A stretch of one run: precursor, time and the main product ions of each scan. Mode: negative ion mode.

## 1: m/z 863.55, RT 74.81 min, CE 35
strong [> 25 %] at m/z 794.24,815.86,861.61,795.09,848.02,818.51.
weak [≤ 25 %] at m/z 726.89,816.87,621.86,825.45,623.27,814.62,747.08,831.73,584.17,626.41,792.51,811.37,778.48,802.79,684.91,845.72.

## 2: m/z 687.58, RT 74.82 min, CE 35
strong [> 25 %] at m/z 641.50.

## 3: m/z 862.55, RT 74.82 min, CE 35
strong [> 25 %] at m/z 815.07,816.00,793.91,814.21,862.40,792.66,860.80,765.48,799.94,831.48,824.52,825.53,801.45,810.37,764.21.
weak [≤ 25 %] at m/z 553.14,816.94,639.97,803.40,844.15,849.44,725.56.

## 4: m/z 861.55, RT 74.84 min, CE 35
strong [> 25 %] at m/z 792.34,815.36,841.33,824.53,815.98,724.84,793.35,846.35,800.28,814.71,809.83,773.53,706.51,553.41,794.31,801.49,861.29,826.78,822.76,725.54,550.60,791.66.

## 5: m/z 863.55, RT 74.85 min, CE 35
strong [> 25 %] at m/z 815.79,846.30,792.79,794.66,815.12,817.19,824.36,726.53,843.36,793.60,861.66,825.33,801.33,725.58,622.90,844.29.
weak [≤ 25 %] at m/z 553.01,622.05,795.49,691.62,655.14,727.59.

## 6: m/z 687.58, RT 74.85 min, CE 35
strong [> 25 %] at m/z 641.50.

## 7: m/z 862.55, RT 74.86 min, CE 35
strong [> 25 %] at m/z 815.60,814.19,607.22,845.45,816.55,724.35.
weak [≤ 25 %] at m/z 801.29,824.34,794.57,800.34,774.80,802.25,792.72,535.23,860.42,840.86,782.21,791.98,793.51,649.02,772.42,737.41.

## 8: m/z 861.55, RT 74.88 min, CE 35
strong [> 25 %] at m/z 814.51,793.46,799.77,640.25,813.24,818.38,815.85,792.80.
weak [≤ 25 %] at m/z 831.93,704.40,791.05,845.46,705.78,766.38,725.85,723.84,731.32,764.89,545.94,791.92,800.74,843.55.

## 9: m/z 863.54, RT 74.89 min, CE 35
strong [> 25 %] at m/z 815.09,793.56,622.88,816.09,795.34,726.66,769.42,725.72.
weak [≤ 25 %] at m/z 467.85,817.34,536.04,611.22,790.29,857.50,808.40,789.25,796.26,844.32,408.82,830.44,452.65,801.52.

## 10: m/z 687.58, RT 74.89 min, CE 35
strong [> 25 %] at m/z 641.48.

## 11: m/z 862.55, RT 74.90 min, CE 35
strong [> 25 %] at m/z 815.17,815.90,794.36,816.62,814.27,793.39,725.52,792.30,817.62,774.58,845.38,846.27,765.47.
weak [≤ 25 %] at m/z 808.38,843.57,640.98,802.11,744.62,761.27,734.74,800.20,593.44.

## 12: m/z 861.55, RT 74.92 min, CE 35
strong [> 25 %] at m/z 814.05,815.00,841.37,792.41,812.71,764.27,724.40,843.19,815.98.
weak [≤ 25 %] at m/z 859.39,640.10,783.25,801.53,551.89,800.09,800.88,799.34,824.43,768.75,769.52,723.65,861.81.

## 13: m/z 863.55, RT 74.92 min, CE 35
strong [> 25 %] at m/z 815.28,816.45,861.59,817.27,795.21,847.11.
weak [≤ 25 %] at m/z 625.03,827.33,725.68,537.24,845.56,818.47,621.30,823.49,825.97,776.58,553.16,801.53,749.86,547.15,733.57,844.36.

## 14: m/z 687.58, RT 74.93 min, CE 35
strong [> 25 %] at m/z 641.53.

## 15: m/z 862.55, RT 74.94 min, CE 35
strong [> 25 %] at m/z 815.91,816.69,793.77,792.57,844.43,815.08,814.10,843.18,607.11,641.65,831.43,617.54.
weak [≤ 25 %] at m/z 782.60,794.84,860.44,471.42,825.04,684.54,768.37,639.98,818.17,697.03.

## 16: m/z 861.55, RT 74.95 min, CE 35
strong [> 25 %] at m/z 814.06,812.87,799.47,640.36,800.50,815.18,552.15,841.12,764.34,792.21,793.42,859.50,816.73,845.33.
weak [≤ 25 %] at m/z 770.96,816.03,824.60,796.23,706.47,818.11,701.94,844.40.

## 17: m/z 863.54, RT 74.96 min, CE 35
strong [> 25 %] at m/z 815.61,793.23,816.51,794.19,795.23,775.06,801.36,803.51,593.33,861.67,726.56,827.74,817.60.
weak [≤ 25 %] at m/z 595.19,842.92,710.51,846.33,831.39,727.42,808.20,532.72,591.12.

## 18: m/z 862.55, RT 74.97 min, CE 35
strong [> 25 %] at m/z 815.44,792.34,860.39,794.28,793.51,843.30,816.73,818.33,814.21,824.46,844.74,845.54.
weak [≤ 25 %] at m/z 725.03,770.45,623.12,708.82,783.21,550.13,800.45,725.95,817.64,706.37.

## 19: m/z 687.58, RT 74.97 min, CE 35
strong [> 25 %] at m/z 641.47.

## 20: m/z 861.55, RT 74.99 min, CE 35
strong [> 25 %] at m/z 815.36,813.09,814.18,841.48,816.40,800.34,640.28,792.48,824.31,843.55,765.26.
weak [≤ 25 %] at m/z 793.42,791.56,825.43,639.26,801.53,842.40,847.55,798.83,845.33,725.89,768.49.

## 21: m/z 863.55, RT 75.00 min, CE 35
strong [> 25 %] at m/z 818.00,794.48,815.95,816.75,621.92,793.46,610.95,830.77,802.25,795.80,846.43,825.80,768.55,824.89,801.45,718.05,532.28,748.60,861.48,592.85,509.39,379.95.

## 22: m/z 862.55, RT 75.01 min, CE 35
strong [> 25 %] at m/z 815.72,792.19,794.42,842.53,725.74,814.12,800.35,593.15,777.44.
weak [≤ 25 %] at m/z 843.52,818.10,845.96,816.68,845.01,815.04,589.13,598.26,860.35,607.07,765.39,552.13,862.63.

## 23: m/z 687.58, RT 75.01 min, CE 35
strong [> 25 %] at m/z 641.53.

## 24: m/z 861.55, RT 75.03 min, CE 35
strong [> 25 %] at m/z 814.39,815.44,639.76,813.24,791.48,782.87,859.25.
weak [≤ 25 %] at m/z 705.75,841.20,824.27,839.07,724.76,806.45,708.72,768.15,780.44,717.46,335.09,765.43,845.94,552.14,633.37.

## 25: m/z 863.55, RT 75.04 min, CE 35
strong [> 25 %] at m/z 816.27,815.18,726.98,795.30,793.22,535.34,831.26,848.55,794.42,622.95,771.50,783.34.
weak [≤ 25 %] at m/z 805.54,804.51,846.64,585.14,817.39,663.40,825.55,671.02,733.42,847.46.

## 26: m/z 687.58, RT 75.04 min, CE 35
strong [> 25 %] at m/z 641.50.

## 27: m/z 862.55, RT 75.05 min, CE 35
strong [> 25 %] at m/z 815.58,793.96,860.70,792.15,845.34,814.75,725.80,793.06,824.61,842.49,724.44,623.56,552.30,843.44,829.29,816.54.
weak [≤ 25 %] at m/z 763.50,580.59,860.08,766.30,789.69,708.81.

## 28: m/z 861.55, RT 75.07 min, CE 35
strong [> 25 %] at m/z 813.24,814.28,791.21,800.50,815.28,842.78,792.72,824.16,841.75,768.55,845.47,791.82,840.48,764.77,724.50,794.42,639.23,705.22,552.50,740.41,825.52,797.14.

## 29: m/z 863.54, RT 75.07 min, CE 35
strong [> 25 %] at m/z 794.01,815.42,621.04,624.11,816.07,816.86,828.56,795.28,593.11.
weak [≤ 25 %] at m/z 725.36,845.69,611.38,635.29,726.28,801.04,640.26,847.54,818.53,861.57,863.28,593.99,623.06.

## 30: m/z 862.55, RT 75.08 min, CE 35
strong [> 25 %] at m/z 815.37,824.64,793.36,800.30,860.55,825.41,814.22,816.43,817.45,725.76,635.23,846.06.
weak [≤ 25 %] at m/z 802.78,831.48,818.38,794.21,640.42,843.50,829.52,845.11,849.24,776.47.

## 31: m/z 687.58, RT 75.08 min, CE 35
strong [> 25 %] at m/z 641.51.

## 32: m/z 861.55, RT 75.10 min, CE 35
strong [> 25 %] at m/z 814.12,815.31,792.94,792.06,824.37,800.31,793.80,799.58,775.93,551.12,552.11,840.83,633.28,791.38.
weak [≤ 25 %] at m/z 845.48,622.82,581.36,599.04,817.27,704.87,825.37,846.67.

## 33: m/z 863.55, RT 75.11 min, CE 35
strong [> 25 %] at m/z 815.31,621.96,816.04,818.29,794.46,825.91,795.49,817.51,663.22,831.54,776.56,847.31,844.63,843.76,807.96,608.83,762.75,612.34,826.53.
weak [≤ 25 %] at m/z 801.58,861.40,793.74.

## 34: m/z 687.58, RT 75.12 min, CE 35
strong [> 25 %] at m/z 641.52.

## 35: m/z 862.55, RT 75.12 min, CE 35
strong [> 25 %] at m/z 815.45,816.37,793.62,792.52,800.45,818.38,844.22,824.24,814.42.
weak [≤ 25 %] at m/z 817.42,551.69,797.27,840.89,843.46,825.75,470.99,842.59,611.09,801.83,634.88,746.91,726.32.

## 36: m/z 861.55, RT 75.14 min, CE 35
strong [> 25 %] at m/z 815.58,814.31,813.18,792.44,816.50,859.70,842.22,841.20,800.44,825.45,706.52,791.59,824.50.
weak [≤ 25 %] at m/z 775.39,861.72,847.56,809.18,781.08,550.85,845.37,640.15,723.17.

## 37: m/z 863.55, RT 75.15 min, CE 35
strong [> 25 %] at m/z 794.93,817.18,793.54,816.28,725.63,846.42,691.34,609.30,818.23,815.05,447.34,822.92,844.90,726.53,861.13,593.37,714.60.
weak [≤ 25 %] at m/z 746.03,772.54,795.62,749.58,774.55.

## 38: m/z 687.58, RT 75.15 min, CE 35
strong [> 25 %] at m/z 641.52.

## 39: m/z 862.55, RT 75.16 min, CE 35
strong [> 25 %] at m/z 815.43,825.96,800.40,814.57,816.11,843.43,841.10,846.27,812.37,842.40,726.72,817.38,593.28,794.62,810.66,845.39.
weak [≤ 25 %] at m/z 783.24,691.21,773.23,824.44,760.76,734.55.

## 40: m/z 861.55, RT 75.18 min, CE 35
strong [> 25 %] at m/z 814.12,815.12,817.53,791.18,841.11,813.15,724.71,793.55,847.43,552.08,825.41,640.14,842.13,861.46,733.50,824.29,769.65,844.61.
weak [≤ 25 %] at m/z 633.14,771.37,550.99,772.61.

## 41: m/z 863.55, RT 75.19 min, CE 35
strong [> 25 %] at m/z 815.75,793.40,817.57,816.77,726.05.
weak [≤ 25 %] at m/z 818.35,861.49,846.13,819.56,849.64,844.03,733.23,794.34,766.45,801.51,790.08,550.44,863.64,622.48,677.50,761.50,706.50.

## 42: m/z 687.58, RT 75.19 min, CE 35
strong [> 25 %] at m/z 641.51.

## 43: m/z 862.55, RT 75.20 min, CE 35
strong [> 25 %] at m/z 815.35,816.09,792.44,817.00,846.36,793.79,725.62,860.66,800.66,845.37,842.76,552.16,819.51.
weak [≤ 25 %] at m/z 818.02,847.43,768.21,553.06,778.21,450.88,776.59,731.17,621.22.

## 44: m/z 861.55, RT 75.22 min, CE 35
strong [> 25 %] at m/z 792.20,814.38,813.27,815.54,841.87,861.88,800.32,817.45,845.50,724.59,793.16,799.41,816.42,801.35,810.48,825.58,764.32,844.53,730.45,725.59,847.51,808.81.

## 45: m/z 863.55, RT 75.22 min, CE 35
strong [> 25 %] at m/z 623.04,845.22,815.19,826.75,725.69,820.16,816.21,802.40,844.43,825.53,761.39,801.54,622.15,607.53,849.38,727.22,794.42,553.48,733.38,843.35,625.39,539.32.

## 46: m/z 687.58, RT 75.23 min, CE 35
strong [> 25 %] at m/z 641.51.

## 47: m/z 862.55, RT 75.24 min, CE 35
strong [> 25 %] at m/z 815.31,860.48,814.14,816.19,794.33,802.69.
weak [≤ 25 %] at m/z 776.70,641.69,817.52,639.15,725.13,591.18,793.36,824.26,547.39,531.47,705.17,800.10,790.87,843.05,841.94,568.36.

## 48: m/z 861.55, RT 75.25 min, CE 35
strong [> 25 %] at m/z 815.39,814.35,824.40,841.50,813.56,799.65,791.90,816.50,842.25,859.87,775.44,704.29,800.38.
weak [≤ 25 %] at m/z 845.50,783.12,768.46,771.68,724.72,792.54,569.66,723.54,808.69.

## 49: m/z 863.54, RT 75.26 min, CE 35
strong [> 25 %] at m/z 815.67,816.62,794.13,786.52,725.64,792.82.
weak [≤ 25 %] at m/z 818.62,621.56,844.45,380.01,694.13,845.26,801.93,847.39,622.87,814.12,739.16,863.58,649.59,843.36,726.53,532.15.

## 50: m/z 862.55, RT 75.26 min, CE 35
strong [> 25 %] at m/z 816.33,815.39,792.26,847.44,794.32,593.10,814.33,843.00,846.64.
weak [≤ 25 %] at m/z 801.21,725.52,817.25,860.51,776.60,800.28,793.43,841.60,640.38,768.40,618.87,829.41,849.32.

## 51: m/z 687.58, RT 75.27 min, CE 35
strong [> 25 %] at m/z 641.55.

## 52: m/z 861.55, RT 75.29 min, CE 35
strong [> 25 %] at m/z 815.53,824.24,814.60,793.40,813.58,792.40,845.16,768.13,841.28,816.23,791.28,799.10,861.77,606.94,707.58,731.47,859.26,842.80.
weak [≤ 25 %] at m/z 605.00,296.28,725.90,730.40.

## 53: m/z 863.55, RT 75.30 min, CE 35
strong [> 25 %] at m/z 815.49,794.65,817.42,816.45,847.42,846.32,793.51,801.23,725.61,621.15,705.28,842.77,624.14,380.16,695.47,826.78,827.47,591.15,534.55,769.43,804.41,830.37.

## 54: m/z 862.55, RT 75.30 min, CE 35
strong [> 25 %] at m/z 815.43,816.31,793.59,817.43,843.41,814.55,824.66,845.43,860.38,792.54,778.44,844.50,725.70,794.45,842.31,818.36.
weak [≤ 25 %] at m/z 800.35,806.65,550.73,547.53,846.22,312.70.

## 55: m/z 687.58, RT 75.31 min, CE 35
strong [> 25 %] at m/z 641.46.

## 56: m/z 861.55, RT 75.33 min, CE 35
strong [> 25 %] at m/z 813.27,791.51,814.39,815.59,800.34,818.50,824.81.
weak [≤ 25 %] at m/z 816.53,821.67,841.55,581.20,794.93,846.32,847.70,817.25,861.86,723.60,775.91,843.06,773.26,804.83,696.24.

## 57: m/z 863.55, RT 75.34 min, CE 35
strong [> 25 %] at m/z 816.59,794.55,815.72,793.62,847.46,607.33,846.61,825.18,804.61.
weak [≤ 25 %] at m/z 621.32,622.12,727.02,768.37,845.51,623.68,663.22,817.34,863.43,817.97,703.21,801.24,677.26.

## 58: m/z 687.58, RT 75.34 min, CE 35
strong [> 25 %] at m/z 641.50.

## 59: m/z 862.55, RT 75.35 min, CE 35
strong [> 25 %] at m/z 815.36,816.16,726.40,792.15,793.43,794.39,825.65,824.64,845.23,844.58,862.47,843.49,624.12,593.26,849.28,640.16,814.75,860.75,826.46,810.34,400.90.
weak [≤ 25 %] at m/z 831.76.

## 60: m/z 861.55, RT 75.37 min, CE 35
strong [> 25 %] at m/z 814.20,790.73,818.57,840.93,800.52,723.79,824.04,791.42,859.15,815.28.
weak [≤ 25 %] at m/z 726.00,816.09,821.01,808.36,792.33,799.51,813.12,844.57,801.41,766.24,623.26,530.96.

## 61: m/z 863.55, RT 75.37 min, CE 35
strong [> 25 %] at m/z 815.30,816.35,794.06,793.23,843.21,817.39,824.51,726.41,727.25,847.32,861.13,621.56.
weak [≤ 25 %] at m/z 800.86,846.64,845.20,551.11,707.97,531.32,819.52,794.97,844.19,775.35.

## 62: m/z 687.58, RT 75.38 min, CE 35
strong [> 25 %] at m/z 641.54.

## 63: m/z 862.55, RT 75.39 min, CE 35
strong [> 25 %] at m/z 815.48,844.61,842.54,725.81,824.44,800.23,846.46,793.58,845.81.
weak [≤ 25 %] at m/z 826.59,758.41,792.73,801.78,724.64,840.73,768.29,814.22,782.37,391.16,816.29,792.06,649.41.

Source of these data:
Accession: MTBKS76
